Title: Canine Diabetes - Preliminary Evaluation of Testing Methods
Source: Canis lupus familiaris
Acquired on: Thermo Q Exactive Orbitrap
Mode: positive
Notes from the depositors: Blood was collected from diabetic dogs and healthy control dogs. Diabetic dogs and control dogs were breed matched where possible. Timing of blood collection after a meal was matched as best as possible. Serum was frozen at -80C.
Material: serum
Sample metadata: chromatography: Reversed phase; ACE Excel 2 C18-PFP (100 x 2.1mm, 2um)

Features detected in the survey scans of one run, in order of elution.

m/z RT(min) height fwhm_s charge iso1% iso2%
83.049 0.85 1.9e5 5 - - -
211.043 0.86 9.5e5 3 - - -
147.065 0.86 9.3e5 8 - - -
134.027 0.86 7.0e5 3 - - -
103.050 0.86 5.4e5 4 - - -
88.076 0.86 4.2e5 21 - - -
235.092 0.86 2.9e5 3 - - -
335.093 0.86 2.9e5 3 - - -
117.536 0.86 2.6e5 3 - - -
100.029 0.86 2.4e5 19 - - -
172.956 0.86 2.3e5 17 - - -
165.075 0.86 2.3e5 4 - - -
112.050 0.86 2.2e5 3 - - -
205.082 0.86 2.0e5 3 - - -
125.096 0.86 1.7e5 19 - - -
295.102 0.86 1.5e5 4 - - -
157.122 0.86 1.5e5 21 - - -
111.080 0.86 1.3e5 20 - - -
71.049 0.86 1.1e5 3 - - -
161.092 0.87 7.5e5 3 - - -
226.118 0.87 4.2e5 3 - - -
144.992 0.87 2.6e5 20 - - -
330.139 0.87 2.5e5 4 - - -
72.081 0.87 2.4e5 2 - - -
388.107 0.87 2.2e5 5 - - -
131.930 0.87 2.1e5 16 - - -
148.536 0.87 1.4e5 9 - - -
131.070 0.87 1.2e5 5 - - -
91.024 0.87 1.1e5 5 - - -
127.112 0.87 1.1e5 15 - - -
164.063 0.87 1.0e5 9 - - -
185.039 0.87 9.8e4 3 - - -
174.953 0.87 7.8e4 15 - - -
109.101 0.87 7.7e4 15 - - -
278.080 0.89 7.5e5 3 - - -
106.086 0.89 6.0e5 3 - - -
88.039 0.89 3.5e5 9 - - -
143.106 0.89 2.2e5 20 - - -
141.091 0.89 1.6e5 16 - - -
113.096 0.89 1.0e5 7 - - -
172.977 0.89 9.9e4 16 - - -
145.069 0.89 9.3e4 5 - - -
81.014 0.89 9.2e4 6 - - -
163.940 0.89 9.0e4 15 - - -
141.054 0.89 8.2e4 7 - - -
120.055 0.89 8.0e4 9 - - -
158.961 0.90 8.8e5 22 - - -
207.145 0.90 6.4e5 3 - - -
183.076 0.90 5.1e5 3 - - -
98.057 0.90 5.1e5 3 - - -
138.079 0.90 5.0e5 3 - - -
127.075 0.90 2.1e5 84 - - -
104.034 0.90 1.9e5 15 - - -
107.950 0.90 1.1e5 14 - - -
70.013 0.91 9.5e5 8 - - -
131.082 0.91 2.5e5 3 - - -
186.956 0.91 2.1e5 21 - - -
231.144 0.91 1.9e5 5 - - -
134.521 0.91 1.6e5 6 - - -
143.958 0.91 1.5e5 14 - - -
142.962 0.91 1.3e5 15 - - -
116.528 0.91 1.0e5 3 - - -
97.968 0.91 8.4e4 15 - - -
128.521 0.92 9.2e5 3 - - -
206.088 0.92 8.9e5 3 - - -
143.526 0.92 8.8e5 3 - - -
130.086 0.92 5.5e5 4 - - -
173.092 0.92 5.4e5 3 - - -
143.056 0.92 5.4e5 3 - - -
137.526 0.92 3.6e5 3 - - -
154.083 0.92 3.0e5 4 - - -
140.029 0.92 2.9e5 4 - - -
136.507 0.92 2.8e5 5 - - -
147.112 0.92 2.0e5 6 - - -
274.091 0.92 1.7e5 4 - - -
155.034 0.92 1.4e5 2 - - -
127.086 0.92 1.3e5 2 - - -
106.992 0.92 1.3e5 8 - - -
139.075 0.92 1.2e5 15 - - -
82.022 0.92 9.4e4 5 - - -
139.112 0.92 7.8e4 15 - - -
293.206 0.94 4.6e5 3 - - -
176.091 0.94 4.0e5 4 - - -
123.594 0.94 3.5e5 4 - - -
186.087 0.94 2.5e5 3 - - -
99.003 0.94 2.1e5 21 - - -
79.520 0.94 1.6e5 16 - - -
126.989 0.94 1.4e5 15 - - -
116.107 0.94 1.4e5 5 - - -
155.070 0.94 8.1e4 12 - - -
163.110 0.95 9.1e5 3 - - -
210.060 0.95 8.0e5 3 - - -
166.026 0.95 7.3e5 3 - - -
279.191 0.95 4.4e5 3 - - -
139.963 0.95 3.4e5 70 - - -
171.992 0.95 3.2e5 23 - - -
97.076 0.95 3.0e5 4 - - -
102.091 0.95 2.9e5 14 - - -
135.945 0.95 2.8e5 17 - - -
108.536 0.95 2.2e5 13 - - -
132.003 0.95 2.2e5 21 - - -
200.995 0.95 1.8e5 14 - - -
121.050 0.95 1.7e5 4 - - -
177.979 0.95 1.6e5 14 - - -
116.053 0.95 1.5e5 11 - - -
85.065 0.95 1.1e5 15 - - -
161.044 0.95 1.1e5 16 - - -
153.510 0.95 1.0e5 7 - - -
149.036 0.95 9.0e4 5 - - -
152.947 0.95 8.5e4 12 - - -
84.064 0.95 8.1e4 11 - - -
169.976 0.95 7.9e4 11 - - -
138.986 0.95 7.9e4 12 - - -
127.050 0.97 8.0e5 3 - - -
132.066 0.97 7.0e5 4 - - -
168.032 0.97 4.1e5 3 - - -
197.089 0.97 3.8e5 3 - - -
150.014 0.97 3.4e5 22 - - -
112.076 0.97 3.3e5 4 - - -
176.971 0.97 2.2e5 15 - - -
126.022 0.97 1.9e5 4 - - -
82.026 0.97 1.7e5 27 - - -
153.021 0.97 1.6e5 3 - - -
129.102 0.97 1.6e5 2 - - -
70.065 0.97 1.4e5 4 - - -
97.991 0.97 1.4e5 11 - - -
125.060 0.97 1.3e5 15 - - -
130.034 0.97 1.2e5 4 - - -
185.023 0.97 1.2e5 11 - - -
101.528 0.97 1.1e5 14 - - -
176.013 0.97 9.3e4 11 - - -
151.034 0.97 8.9e4 12 - - -
163.965 0.97 8.5e4 12 - - -
118.526 0.98 5.0e5 5 - - -
205.001 0.98 4.3e5 6 - - -
201.061 0.98 4.0e5 2 - - -
111.039 0.98 2.2e5 12 - - -
121.028 0.98 2.0e5 6 - - -
180.989 0.98 1.5e5 14 - - -
223.988 0.98 1.2e5 15 - - -
145.035 0.98 1.2e5 14 - - -
164.948 0.98 1.2e5 15 - - -
153.956 0.98 1.1e5 10 - - -
123.044 0.98 1.0e5 15 - - -
137.987 0.98 9.2e4 13 - - -
190.002 0.98 8.3e4 10 - - -
187.987 0.98 8.1e4 11 - - -
109.520 0.99 9.1e5 5 - - -
184.071 0.99 6.2e5 3 - - -
143.031 0.99 3.9e5 5 - - -
220.974 0.99 2.5e5 5 - - -
282.118 0.99 2.2e5 3 - - -
190.082 0.99 2.0e5 3 - - -
100.515 0.99 1.5e5 4 - - -
140.023 0.99 9.2e4 3 - - -
112.039 0.99 7.9e4 15 - - -
233.124 1.00 4.9e5 3 - - -
156.041 1.00 2.2e5 8 - - -
125.002 1.00 1.3e5 15 - - -
90.977 1.00 1.1e5 11 - - -
88.525 1.00 1.1e5 11 - - -
159.076 1.00 1.0e5 4 - - -
160.972 1.00 8.7e4 8 - - -
167.977 1.00 8.3e4 15 - - -
158.045 1.02 4.2e5 3 - - -
165.123 1.02 2.7e5 3 - - -
212.103 1.02 2.3e5 3 - - -
197.053 1.02 2.1e5 3 - - -
192.086 1.02 1.9e5 3 - - -
136.531 1.02 1.8e5 3 - - -
113.071 1.02 1.5e5 4 - - -
259.005 1.02 1.5e5 3 - - -
129.979 1.02 9.4e4 11 - - -
134.081 1.02 8.4e4 6 - - -
171.138 1.02 8.1e4 15 - - -
100.932 1.02 7.8e4 15 - - -
166.084 1.03 5.9e5 3 - - -
167.012 1.03 4.6e5 17 1 5 -
158.003 1.03 3.8e5 18 - - -
116.966 1.03 2.6e5 15 - - -
174.076 1.03 1.7e5 4 - - -
125.023 1.03 1.5e5 7 - - -
109.032 1.03 1.3e5 3 - - -
131.974 1.03 1.1e5 11 - - -
127.526 1.03 9.3e4 3 - - -
158.081 1.03 8.9e4 4 - - -
173.044 1.03 8.7e4 3 - - -
128.070 1.05 1.0e6 4 - - -
189.123 1.05 6.9e5 4 - - -
240.134 1.05 5.6e5 2 - - -
114.091 1.05 8.0e4 7 - - -
84.081 1.05 8.0e4 4 - - -
146.045 1.06 9.1e5 4 - - -
173.165 1.06 8.5e5 3 - - -
139.982 1.06 5.9e5 22 - - -
122.019 1.06 4.2e5 22 - - -
128.019 1.06 3.9e5 20 - - -
146.081 1.06 3.5e5 4 - - -
128.034 1.06 3.4e5 4 - - -
116.510 1.06 2.5e5 3 - - -
105.003 1.06 1.4e5 15 - - -
97.008 1.06 9.4e4 15 - - -
102.535 1.06 7.9e4 11 - - -
117.518 1.07 5.5e5 2 - - -
98.512 1.07 2.2e5 17 - - -
123.026 1.07 2.1e5 2 - - -
92.522 1.07 2.1e5 20 - - -
170.042 1.07 1.8e5 2 - - -
167.092 1.07 1.3e5 2 - - -
130.008 1.09 2.8e5 22 - - -
174.087 1.09 2.2e5 4 - - -
134.987 1.09 1.7e5 21 - - -
91.024 1.09 1.2e5 16 - - -
91.524 1.09 1.0e5 9 - - -
178.053 1.10 2.5e5 3 - - -
249.108 1.10 2.4e5 5 - - -
160.042 1.10 2.2e5 4 - - -
390.190 1.11 7.8e5 3 - - -
319.117 1.11 6.5e5 4 - - -
235.165 1.11 5.6e5 4 - - -
273.111 1.11 4.4e5 3 - - -
180.068 1.11 4.1e5 4 - - -
261.094 1.11 3.7e5 5 - - -
73.078 1.11 3.5e5 4 - - -
218.010 1.11 3.5e5 4 - - -
73.088 1.11 9.3e4 4 - - -
101.060 1.12 9.8e5 4 - - -
162.050 1.12 5.5e5 4 - - -
100.075 1.12 3.7e5 3 - - -
220.049 1.12 2.2e5 4 - - -
70.013 1.13 9.9e5 15 - - -
245.160 1.13 8.3e5 4 - - -
100.515 1.13 4.0e5 2 - - -
143.031 1.13 3.8e5 4 - - -
168.076 1.13 3.3e5 4 - - -
89.035 1.13 2.8e5 102 - - -
239.100 1.15 8.6e5 3 - - -
118.525 1.15 7.1e5 4 - - -
182.078 1.15 6.5e5 2 - - -
205.002 1.15 5.7e5 4 - - -
220.974 1.15 2.5e5 3 - - -
110.009 1.15 1.5e5 21 - - -
102.055 1.16 7.9e5 4 - - -
129.102 1.16 5.8e5 2 - - -
240.134 1.16 4.6e5 3 - - -
116.967 1.16 2.7e5 3 - - -
126.066 1.16 2.2e5 5 - - -
126.998 1.16 2.1e5 20 - - -
129.091 1.16 1.8e5 65 - - -
148.060 1.16 1.5e5 3 - - -
148.018 1.16 1.4e5 4 - - -
172.957 1.16 1.3e5 38 - - -
104.071 1.17 6.6e5 4 - - -
153.065 1.17 2.7e5 3 - - -
125.071 1.17 1.3e5 3 - - -
133.050 1.19 7.0e5 5 - - -
119.034 1.19 3.0e5 5 - - -
238.073 1.19 8.2e4 3 - - -
170.078 1.20 1.0e6 2 - - -
146.081 1.20 7.1e5 4 - - -
219.017 1.20 5.4e5 3 - - -
140.032 1.20 5.2e5 3 - - -
190.963 1.20 4.7e5 4 - - -
76.039 1.20 3.9e5 3 - - -
201.007 1.20 3.0e5 3 - - -
194.048 1.20 2.8e5 6 - - -
100.039 1.20 2.7e5 86 - - -
179.013 1.20 2.4e5 6 - - -
142.086 1.20 1.9e5 3 - - -
116.528 1.20 1.9e5 3 - - -
132.522 1.20 1.6e5 2 - - -
74.001 1.20 1.6e5 3 - - -
220.996 1.20 1.6e5 5 - - -
106.525 1.20 1.5e5 5 - - -
132.025 1.20 1.4e5 3 - - -
226.055 1.20 1.4e5 7 - - -
141.091 1.20 1.3e5 78 - - -
83.007 1.20 1.3e5 3 - - -
140.987 1.20 1.2e5 6 - - -
196.973 1.20 1.2e5 5 - - -
237.053 1.20 1.1e5 4 - - -
207.966 1.20 1.0e5 6 - - -
108.020 1.20 9.9e4 4 - - -
162.076 1.20 8.8e4 5 - - -
127.112 1.20 8.2e4 56 - - -
95.017 1.20 8.0e4 4 - - -
122.036 1.20 7.8e4 5 - - -
139.531 1.21 9.8e5 4 - - -
205.118 1.21 9.3e5 3 - - -
90.055 1.21 8.8e5 4 - - -
152.002 1.21 8.1e5 5 - - -
110.012 1.21 7.9e5 3 - - -
187.107 1.21 7.9e5 3 - - -
155.028 1.21 7.1e5 4 - - -
176.029 1.21 7.0e5 5 1 8 7
115.530 1.21 6.9e5 5 - - -
113.964 1.21 6.8e5 51 - - -
153.014 1.21 6.8e5 5 - - -
315.018 1.21 6.7e5 3 - - -
143.068 1.21 6.5e5 3 - - -
146.996 1.21 6.3e5 5 - - -
128.986 1.21 6.0e5 5 - - -
255.108 1.21 5.9e5 3 - - -
165.007 1.21 5.3e5 5 - - -
119.519 1.21 5.0e5 3 - - -
216.018 1.21 4.9e5 5 - - -
112.526 1.21 4.6e5 5 - - -
85.065 1.21 4.5e5 3 - - -
265.022 1.21 4.0e5 5 - - -
174.076 1.21 3.9e5 3 - - -
131.027 1.21 3.6e5 3 - - -
104.022 1.21 3.3e5 4 - - -
110.975 1.21 3.1e5 5 - - -
237.027 1.21 3.1e5 3 - - -
177.024 1.21 3.0e5 4 1 15 25
124.034 1.21 3.0e5 5 - - -
225.034 1.21 3.0e5 3 - - -
85.510 1.21 3.0e5 5 - - -
242.997 1.21 2.8e5 4 - - -
99.512 1.21 2.7e5 5 - - -
159.014 1.21 2.4e5 5 - - -
126.536 1.21 2.2e5 5 - - -
226.038 1.21 2.2e5 2 - - -
128.525 1.21 2.1e5 3 - - -
251.033 1.21 2.1e5 3 - - -
92.026 1.21 2.0e5 4 - - -
185.984 1.21 2.0e5 4 - - -
181.008 1.21 1.9e5 5 - - -
171.024 1.21 1.8e5 4 - - -
91.039 1.21 1.8e5 3 - - -
144.992 1.21 1.7e5 50 - - -
121.014 1.21 1.6e5 3 - - -
275.008 1.21 1.5e5 3 - - -
111.020 1.21 1.4e5 4 - - -
194.040 1.21 1.4e5 4 - - -
131.974 1.21 1.4e5 50 - - -
100.510 1.21 1.4e5 4 - - -
244.963 1.21 1.2e5 5 - - -
211.038 1.21 1.2e5 4 - - -
231.989 1.21 1.1e5 3 - - -
103.075 1.21 9.9e4 4 - - -
212.945 1.21 9.3e4 4 - - -
178.984 1.21 8.9e4 3 - - -
123.044 1.21 8.8e4 25 - - -
241.000 1.21 8.5e4 3 - - -
134.081 1.21 8.5e4 4 - - -
202.107 1.21 8.5e4 7 - - -
244.993 1.21 8.4e4 3 - - -
131.070 1.21 8.3e4 52 - - -
111.029 1.21 8.2e4 3 - - -
124.015 1.21 8.0e4 5 - - -
226.987 1.21 7.9e4 4 - - -
262.128 1.23 8.5e5 3 - - -
98.512 1.23 7.3e5 4 - - -
219.097 1.23 5.2e5 2 - - -
236.094 1.23 4.3e5 3 - - -
143.081 1.23 2.4e5 3 - - -
151.018 1.23 1.8e5 6 - - -
156.077 1.23 1.7e5 3 - - -
176.091 1.23 1.6e5 2 - - -
174.034 1.23 1.4e5 6 - - -
230.982 1.23 1.3e5 6 - - -
204.086 1.23 1.2e5 39 - - -
115.526 1.23 1.1e5 3 - - -
202.029 1.23 1.0e5 6 - - -
207.008 1.23 9.6e4 5 - - -
161.002 1.23 8.7e4 6 - - -
107.040 1.23 8.7e4 4 - - -
101.031 1.23 8.6e4 3 - - -
132.102 1.24 5.9e5 3 - - -
156.102 1.24 4.2e5 3 - - -
134.117 1.24 2.9e5 4 - - -
170.976 1.24 1.8e5 6 - - -
188.987 1.24 1.4e5 6 - - -
245.063 1.24 9.7e4 3 - - -
111.080 1.24 9.4e4 61 - - -
128.951 1.24 9.3e4 7 - - -
139.075 1.24 8.8e4 61 - - -
102.091 1.26 7.1e5 4 - - -
88.039 1.26 5.5e5 4 - - -
124.039 1.26 3.6e5 3 - - -
244.111 1.26 1.5e5 3 - - -
84.081 1.26 1.4e5 4 - - -
202.050 1.26 1.4e5 5 - - -
159.076 1.27 5.7e5 3 - - -
144.102 1.27 5.3e5 4 - - -
173.092 1.27 3.7e5 3 - - -
246.144 1.27 2.0e5 6 - - -
260.196 1.27 1.8e5 4 - - -
100.029 1.27 1.7e5 45 - - -
180.989 1.27 1.6e5 50 - - -
200.995 1.27 1.4e5 48 - - -
157.097 1.27 1.1e5 3 - - -
185.023 1.27 1.0e5 29 - - -
126.091 1.27 8.9e4 4 - - -
167.037 1.27 8.7e4 3 - - -
148.042 1.30 9.7e5 5 - - -
134.534 1.30 7.8e5 4 - - -
143.539 1.30 7.5e5 4 - - -
132.031 1.30 6.8e5 4 - - -
